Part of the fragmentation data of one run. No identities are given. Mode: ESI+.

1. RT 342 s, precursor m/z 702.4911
mz,int
119.088,9
148.087,8
156.183,10
164.002,8
164.917,8
184.074,8
247.061,9
255.214,8
268.263,8
285.964,9
286.247,8
288.290,100
289.291,26
294.918,9
356.856,9
371.165,10
373.194,8
376.966,9
433.030,8
437.189,31
439.186,9
440.725,8
455.172,9
457.882,10
492.128,8
569.000,8
608.080,8
687.317,9

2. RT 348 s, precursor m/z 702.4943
mz,int
119.088,5
139.052,5
164.929,6
168.061,6
184.071,7
242.257,6
243.754,6
265.713,5
268.276,5
270.184,6
288.290,100
289.290,34
290.270,12
291.188,7
295.050,5
311.215,5
350.181,5
354.947,5
375.181,5
392.117,5
415.214,9
437.188,9
438.193,6
440.265,6
453.155,5
453.184,5
469.700,5
543.121,6

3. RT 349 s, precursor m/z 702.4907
mz,int
119.087,4
125.100,5
184.073,9
185.075,4
244.269,4
268.268,6
270.060,4
270.982,5
288.221,5
288.290,100
289.294,17
289.343,6
290.289,6
331.138,5
343.208,5
385.189,5
386.786,6
393.015,4
405.182,5
434.968,4
437.191,11
438.208,5
477.348,5
502.090,4
587.194,5
596.887,4
643.920,5
654.134,5

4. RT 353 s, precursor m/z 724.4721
mz,int
113.054,12
118.091,16
186.085,14
191.064,15
218.161,11
247.984,15
271.152,12
299.141,10
307.119,17
313.147,15
329.043,12
352.177,10
412.836,16
419.262,11
437.192,100
437.284,14
438.199,14
439.204,23
441.067,12
465.021,10
533.129,12
537.130,17
551.137,13
553.221,13
583.025,13
601.363,13
634.997,13
709.071,11

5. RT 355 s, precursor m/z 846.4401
mz,int
79.047,19
107.991,13
119.085,73
120.089,15
129.052,21
130.155,13
135.079,25
136.082,14
147.066,13
149.042,13
184.070,27
194.093,14
244.266,14
281.138,31
336.031,12
369.114,12
415.008,12
415.212,81
416.213,43
417.215,19
418.219,15
419.254,12
430.332,17
432.239,18
437.191,100
438.195,16
529.010,13
625.490,15

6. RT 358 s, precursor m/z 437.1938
mz,int
88.077,5
109.064,5
119.086,6
121.091,4
135.003,6
136.079,7
137.022,5
140.071,6
152.059,6
158.116,5
176.066,5
184.073,5
211.166,5
216.228,5
221.119,5
235.163,5
237.142,5
238.154,6
240.019,4
254.141,5
263.934,6
273.113,5
274.145,6
276.199,5
278.859,5
303.120,11
303.161,5
437.193,100

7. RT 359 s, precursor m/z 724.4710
mz,int
110.029,9
111.041,8
176.074,11
263.053,7
267.722,7
279.187,7
287.044,9
288.289,12
296.298,9
311.804,7
343.171,9
348.965,9
367.680,7
375.077,11
391.106,7
399.095,9
437.196,100
438.198,63
440.209,7
456.160,7
461.128,7
463.106,8
484.309,9
545.849,9
578.723,7
589.069,8
593.124,9
656.693,7

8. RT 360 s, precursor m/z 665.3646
mz,int
184.068,11
202.009,10
227.061,11
238.970,13
247.164,11
264.955,11
315.982,13
318.978,13
322.013,13
326.039,12
327.897,11
340.301,11
351.015,13
365.237,12
372.200,13
409.191,14
435.333,13
435.827,13
437.193,100
438.201,36
439.197,11
465.008,10
467.059,14
515.163,14
532.042,10
535.027,14
543.150,13
551.226,10

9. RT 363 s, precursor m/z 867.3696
mz,int
184.073,6
186.082,6
225.083,7
247.014,8
263.095,5
284.832,7
289.169,7
312.981,6
345.957,6
350.973,8
357.205,6
367.227,7
399.977,6
414.142,6
419.776,6
437.194,19
438.193,6
452.000,7
453.166,100
453.264,9
454.169,26
455.168,18
456.176,9
591.135,6
591.600,6
605.547,6
643.864,6
783.420,6

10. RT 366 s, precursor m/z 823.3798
mz,int
148.065,17
184.073,16
204.088,16
222.822,16
223.053,15
245.121,14
249.121,13
259.912,13
298.114,14
299.090,15
337.187,14
366.180,17
399.087,17
404.886,18
410.340,13
415.202,14
437.192,100
437.248,14
438.194,36
438.357,14
467.867,14
482.290,16
515.316,15
531.162,13
551.002,16
725.007,14
726.410,14
772.398,14

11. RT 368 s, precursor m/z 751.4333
mz,int
119.080,10
135.081,9
184.068,15
213.111,7
253.989,8
260.146,7
335.206,7
337.235,6
339.209,7
357.153,9
366.979,6
368.935,7
388.128,8
437.193,100
437.266,13
438.200,50
438.461,7
439.191,9
440.220,7
453.164,18
453.223,7
460.198,8
551.123,7
599.098,9
630.886,7
637.529,8
639.192,7
641.395,8

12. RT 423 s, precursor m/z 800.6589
mz,int
84.084,13
104.100,12
111.078,15
183.865,15
184.073,100
185.069,13
252.267,15
264.268,28
265.271,13
279.091,16
282.277,14
299.193,14
338.330,13
343.127,13
366.153,17
401.223,15
402.254,13
402.992,15
431.245,13
456.177,16
544.489,17
591.585,14
592.572,13
602.597,45
603.603,31
620.606,28
782.653,16
783.656,19

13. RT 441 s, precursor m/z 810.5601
mz,int
87.041,13
89.062,14
93.869,11
125.007,11
133.088,13
155.872,13
165.088,11
177.119,15
184.075,100
204.083,14
239.241,12
247.201,14
264.267,11
289.248,12
291.229,21
341.299,14
363.254,12
374.120,10
422.898,12
428.270,13
443.275,12
456.169,11
487.342,11
523.139,12
526.292,16
551.500,22
625.502,11
810.555,14

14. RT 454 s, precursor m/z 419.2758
mz,int
85.060,11
85.102,13
88.075,13
106.064,13
110.062,11
113.061,13
130.083,12
133.106,12
140.071,11
142.057,11
145.119,12
147.021,12
151.112,13
175.154,15
206.252,12
212.117,14
215.150,12
229.001,19
243.053,11
271.205,15
293.135,15
294.135,14
299.279,11
304.189,11
321.240,11
345.162,13
375.281,11
419.275,100

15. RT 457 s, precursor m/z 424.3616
mz,int
107.043,9
123.045,8
133.081,9
135.079,10
144.099,8
149.080,9
168.075,9
184.067,10
195.043,8
205.191,8
232.063,8
239.142,8
241.147,8
257.186,8
264.276,9
280.048,8
286.303,11
292.300,10
324.327,100
325.326,8
350.277,8
375.184,10
377.297,10
380.846,9
391.263,8
398.217,9
421.198,9
421.324,8

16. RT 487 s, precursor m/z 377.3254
mz,int
89.063,82
94.069,68
107.055,100
107.084,76
121.097,59
124.084,68
124.115,74
137.110,68
149.061,61
151.077,66
165.108,59
169.096,60
177.167,87
182.080,63
187.144,90
195.127,72
196.083,70
196.103,80
197.081,80
215.106,56
223.112,87
264.271,63
279.151,70
303.267,57
305.237,57
336.137,60
359.361,66
375.346,62

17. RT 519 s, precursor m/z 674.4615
mz,int
86.099,14
163.056,15
163.113,22
184.071,31
229.079,14
240.170,15
261.221,14
264.269,17
267.121,48
288.703,16
301.156,14
323.183,100
324.190,20
351.255,14
375.287,33
375.840,20
415.178,31
433.192,51
471.242,16
489.244,27
527.297,16
528.303,23
581.245,39
582.238,21
603.231,14
617.388,14
630.607,15
637.305,22

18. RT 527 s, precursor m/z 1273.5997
mz,int
184.076,6
204.082,5
366.137,5
409.201,6
445.150,4
512.188,4
558.633,5
581.241,11
582.242,8
585.571,5
600.504,4
617.936,4
634.495,7
637.303,100
637.397,4
637.457,5
638.305,45
640.326,4
643.576,4
659.285,5
660.284,5
709.451,5
715.872,5
725.568,5
809.538,5
866.697,5
931.331,5
1226.310,5

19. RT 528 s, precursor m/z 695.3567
mz,int
110.069,14
184.072,41
185.080,13
201.148,12
204.085,15
211.206,12
251.253,12
281.137,14
326.182,14
335.255,14
338.012,15
338.133,12
350.240,14
363.351,15
372.348,13
381.296,13
393.072,14
469.114,13
500.732,14
551.494,20
553.522,14
581.240,100
582.247,25
583.249,13
637.303,96
638.296,28
639.316,16
659.285,50

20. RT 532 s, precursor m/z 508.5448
mz,int
88.075,8
90.111,8
104.104,8
107.084,9
118.087,11
129.829,12
140.071,10
154.120,8
168.110,9
191.143,8
201.047,8
201.160,7
207.115,10
213.152,8
242.273,7
251.991,9
256.265,13
257.265,8
272.135,9
334.143,7
357.231,8
389.111,7
409.266,8
412.154,9
422.260,9
490.550,10
492.550,13
508.545,100

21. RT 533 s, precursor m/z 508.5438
mz,int
86.101,6
93.032,6
96.077,7
104.108,6
107.082,6
121.062,6
123.120,6
135.078,6
144.080,7
157.048,7
162.093,6
175.144,6
182.988,6
183.189,6
184.071,12
229.066,6
254.280,13
256.264,13
257.272,6
284.296,11
338.272,6
343.285,6
362.246,6
385.200,6
415.356,6
429.311,6
505.387,6
508.546,100

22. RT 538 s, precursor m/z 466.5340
mz,int
86.108,5
95.085,5
105.071,4
111.043,4
111.080,5
113.058,4
119.087,5
124.091,4
132.102,4
135.118,5
140.165,5
172.165,5
184.075,6
199.050,8
205.109,5
217.817,4
219.096,4
228.234,4
240.287,5
242.288,7
284.781,4
298.299,4
370.350,4
380.342,4
418.343,4
428.092,5
449.316,4
466.533,100

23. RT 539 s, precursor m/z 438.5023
mz,int
81.067,14
95.082,11
98.068,15
107.082,13
109.103,15
124.115,17
128.068,13
136.086,11
140.068,14
166.085,12
167.106,14
171.032,12
184.075,12
214.174,12
247.211,16
267.166,12
270.314,13
275.169,12
287.276,11
305.243,15
325.317,13
326.309,18
359.330,14
375.319,12
404.362,11
430.448,11
436.403,14
438.502,100

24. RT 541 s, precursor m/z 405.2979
mz,int
91.051,57
98.984,69
99.042,65
99.057,57
101.068,58
107.092,56
109.099,65
111.078,73
123.112,69
131.082,67
136.079,60
141.127,53
151.077,90
182.079,53
184.075,100
215.148,80
251.152,81
257.221,75
264.269,57
264.305,73
279.158,56
297.195,54
322.192,60
359.312,54
371.337,63
402.408,57
403.156,57
403.311,60

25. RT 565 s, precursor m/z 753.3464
mz,int
77.922,8
86.092,8
101.069,77
109.028,8
144.073,8
146.979,15
173.100,9
184.072,100
184.105,9
185.077,18
189.113,8
243.121,9
260.217,10
283.256,8
326.286,9
347.156,9
386.239,8
399.302,8
417.295,11
417.338,8
427.283,9
444.283,8
466.528,16
522.587,12
648.626,13
649.657,10
714.757,9
749.492,10

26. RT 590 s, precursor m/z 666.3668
mz,int
215.143,10
216.142,6
223.051,6
239.049,5
243.177,5
252.267,5
264.267,24
271.207,10
272.206,6
279.113,14
282.280,5
335.175,18
336.184,8
377.091,4
417.162,5
433.151,17
453.123,10
509.183,42
510.188,17
523.471,12
524.469,5
565.245,23
566.246,9
621.309,100
622.310,40
623.316,8
631.622,4
664.448,5

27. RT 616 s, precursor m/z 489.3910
mz,int
77.035,26
111.120,26
121.097,25
124.088,42
125.074,36
149.095,25
153.024,22
155.099,23
157.140,27
173.132,22
187.155,22
213.158,24
237.219,26
245.903,23
255.280,23
261.058,24
265.185,24
270.247,26
291.266,30
311.323,23
328.210,22
332.310,22
399.230,24
443.385,38
487.366,35
487.409,62
487.498,28
489.397,100

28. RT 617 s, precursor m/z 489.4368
mz,int
109.097,7
110.075,7
116.069,8
123.096,7
123.116,8
125.022,6
135.111,6
140.080,6
140.994,6
142.075,6
143.091,6
180.132,7
223.159,7
238.184,8
240.262,6
241.218,6
265.220,6
338.210,6
386.707,6
391.259,6
431.360,8
433.393,6
449.379,6
463.448,7
487.360,7
487.418,13
487.491,9
489.439,100

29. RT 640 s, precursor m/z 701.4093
mz,int
104.116,8
109.095,7
111.114,6
133.065,7
133.109,7
140.066,6
181.121,6
184.072,100
185.080,7
207.049,6
255.162,6
312.212,7
313.287,8
343.289,8
364.326,7
369.328,7
421.255,7
437.296,6
448.293,8
495.269,7
496.263,6
503.498,8
549.370,8
551.459,6
605.543,7
663.452,12
699.670,6
701.405,19

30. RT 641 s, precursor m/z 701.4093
mz,int
85.103,9
107.103,12
119.080,8
124.998,8
174.096,8
184.024,9
184.073,100
185.076,18
196.000,8
205.112,10
208.124,9
223.211,8
295.290,10
299.234,10
325.281,11
331.192,9
387.314,12
407.314,7
456.398,9
475.387,9
482.535,8
563.498,9
605.542,8
621.292,8
683.502,8
699.452,8
699.649,13
701.404,33

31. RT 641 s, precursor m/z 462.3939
mz,int
83.050,51
109.101,45
119.084,46
121.106,50
125.087,50
131.082,41
135.078,56
151.114,43
156.046,50
161.127,49
162.113,44
214.018,47
220.168,45
223.163,45
242.291,44
245.224,44
251.203,49
303.268,43
308.266,47
344.306,43
361.305,40
387.298,47
416.350,47
417.414,40
447.389,40
459.445,40
460.452,43
462.397,100

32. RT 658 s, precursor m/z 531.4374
mz,int
85.027,30
93.071,37
101.068,39
111.053,30
123.114,51
124.084,77
133.083,30
137.094,42
149.127,30
153.139,31
155.069,30
193.160,30
225.035,35
228.093,31
268.304,52
275.104,32
284.310,32
352.353,78
405.334,30
406.808,33
419.340,30
485.429,54
485.460,46
528.546,69
529.421,59
529.456,59
529.548,50
531.436,100

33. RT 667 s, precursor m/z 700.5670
mz,int
89.106,12
125.005,10
127.038,12
132.101,13
158.922,17
166.103,12
182.064,12
184.075,30
206.135,11
252.271,14
264.269,100
264.299,10
265.267,26
282.275,19
292.315,10
305.199,12
323.109,13
325.270,21
420.338,12
426.359,11
490.519,11
502.494,18
504.527,11
520.508,26
563.545,11
605.541,19
696.615,15
697.419,11

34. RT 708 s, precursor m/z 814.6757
mz,int
98.980,10
124.994,9
136.014,9
184.073,100
184.102,17
252.264,21
253.191,9
264.270,56
265.272,13
282.282,18
283.284,10
356.349,9
370.365,14
371.383,19
381.277,9
604.609,11
605.613,13
616.597,36
617.606,18
618.614,18
634.611,34
635.612,20
636.611,21
656.613,11
673.642,10
758.560,11
796.656,25
797.662,19

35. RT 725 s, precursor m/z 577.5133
mz,int
77.036,20
86.094,13
95.083,25
114.056,13
125.080,14
131.055,15
133.098,15
189.052,13
191.094,15
235.181,13
247.214,14
254.283,14
282.313,25
312.331,14
335.332,13
417.372,17
431.290,13
439.161,13
439.404,23
492.548,26
533.395,13
536.574,100
536.664,14
537.582,38
574.477,16
575.428,20
575.495,18
577.515,15

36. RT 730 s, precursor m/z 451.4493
mz,int
95.086,53
97.106,55
123.115,80
125.149,63
136.081,38
145.098,41
153.041,55
163.145,59
198.226,39
207.178,50
217.129,59
219.205,45
226.253,87
228.230,42
229.012,41
254.282,79
258.268,43
286.307,48
292.159,46
293.284,48
402.717,49
403.262,47
405.362,40
410.432,100
425.477,44
433.357,40
436.489,62
449.379,40

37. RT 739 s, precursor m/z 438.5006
mz,int
86.093,14
107.082,15
121.099,15
136.181,12
138.104,15
147.080,14
149.025,15
161.135,14
165.837,14
189.164,14
202.212,12
203.183,12
207.135,14
207.209,13
230.139,13
232.212,15
243.285,12
249.218,14
257.077,17
275.291,13
282.321,12
289.216,13
315.147,16
319.293,14
322.248,12
376.213,13
436.473,12
438.501,100

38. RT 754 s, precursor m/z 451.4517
mz,int
67.003,65
106.062,70
111.076,70
114.126,57
143.086,65
170.155,64
174.088,68
175.109,55
198.219,57
227.267,86
229.275,66
230.244,69
233.155,55
254.282,100
255.286,60
258.278,92
282.311,69
284.296,60
286.347,57
312.325,78
315.162,60
333.202,58
379.401,67
391.204,56
393.228,57
396.391,56
397.152,59
436.489,89

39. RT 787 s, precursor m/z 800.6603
mz,int
124.150,6
164.093,6
166.099,6
168.063,7
184.073,100
185.073,10
247.234,7
252.269,14
264.267,44
265.138,6
266.288,5
282.277,10
325.213,6
356.350,6
590.589,8
602.581,26
603.596,10
604.596,6
620.598,21
621.604,6
659.577,8
662.621,5
712.636,6
740.562,6
782.647,6
783.649,11
797.676,6
798.670,9

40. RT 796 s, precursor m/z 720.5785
mz,int
76.947,8
104.102,8
127.031,9
138.052,8
168.097,9
184.073,100
204.087,10
205.100,10
213.219,7
247.114,8
265.282,7
279.154,9
308.301,7
313.268,9
328.293,7
382.043,8
420.171,6
482.853,7
522.600,8
523.684,8
526.631,7
576.504,10
577.519,26
577.657,8
578.516,23
583.322,7
605.541,10
664.577,7

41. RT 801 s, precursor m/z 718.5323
mz,int
70.002,16
79.056,19
98.980,13
99.077,15
104.106,17
109.103,14
121.103,13
125.129,13
155.178,14
156.041,12
183.978,15
184.073,100
185.077,14
199.991,13
284.275,13
312.292,15
321.296,14
402.837,14
517.882,14
565.320,13
577.519,64
578.519,26
578.603,13
579.532,19
596.808,13
605.558,22
622.233,13
639.352,15

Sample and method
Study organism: Pseudomonas aeruginosa group
Mass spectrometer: maXis
Study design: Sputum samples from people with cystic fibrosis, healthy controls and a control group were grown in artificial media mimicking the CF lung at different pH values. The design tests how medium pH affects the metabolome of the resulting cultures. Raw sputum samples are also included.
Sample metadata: setting: pH 6.5; material: sputum culture in artificial CF medium
Project: WinCF pH Experiments
MassIVE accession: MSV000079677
